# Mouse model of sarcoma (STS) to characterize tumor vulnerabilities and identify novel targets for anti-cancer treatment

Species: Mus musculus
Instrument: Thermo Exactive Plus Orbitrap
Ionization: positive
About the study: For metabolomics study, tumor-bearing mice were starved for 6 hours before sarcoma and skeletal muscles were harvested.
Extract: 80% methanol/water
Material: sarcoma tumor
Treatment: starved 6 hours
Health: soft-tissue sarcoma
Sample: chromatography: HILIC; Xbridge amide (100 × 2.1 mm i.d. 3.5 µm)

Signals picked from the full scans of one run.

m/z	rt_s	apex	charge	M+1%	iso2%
132.071	465	1.4e7	-	-	-
611.194	465	1.2e7	1	20	4
132.070	465	5.4e6	1	9	13
742.263	465	2.7e6	1	21	-
132.068	465	2.2e6	-	-	-
132.085	465	2.1e6	-	-	-
132.060	465	2.1e6	-	-	-
873.332	465	8.0e5	1	56	-
578.416	465	6.0e5	-	-	-
263.146	466	1.0e8	1	8	1
133.080	466	7.7e7	1	1	-
133.074	466	1.9e7	1	4	-
525.286	466	1.3e7	1	17	-
114.066	466	1.2e7	1	4	-
132.082	466	1.0e7	-	-	-
134.081	466	7.1e6	1	5	-
132.084	466	5.8e6	-	-	-
394.216	466	3.5e6	-	-	-
492.194	466	2.0e6	1	16	-
264.143	466	2.0e6	-	-	-
754.332	466	1.1e6	-	-	-
87.079	466	9.4e5	-	-	-
115.050	466	6.4e5	-	-	-
162.077	466	5.8e5	-	-	-
109.029	467	2.5e6	-	-	-
154.059	467	1.5e6	-	-	-
623.263	467	1.4e6	-	-	-
324.059	467	1.3e6	-	-	-
785.316	467	1.1e6	-	-	-
136.048	467	9.6e5	-	-	-
656.355	467	8.7e5	-	-	-
455.129	467	8.6e5	-	-	-
495.135	467	7.9e5	-	-	-
654.247	468	2.0e6	1	23	-
795.186	468	7.5e5	-	-	-
132.096	468	6.7e5	-	-	-
132.101	468	5.4e5	-	-	-
162.113	469	2.3e8	1	8	1
104.107	469	2.1e7	-	-	-
98.984	469	1.1e7	-	-	-
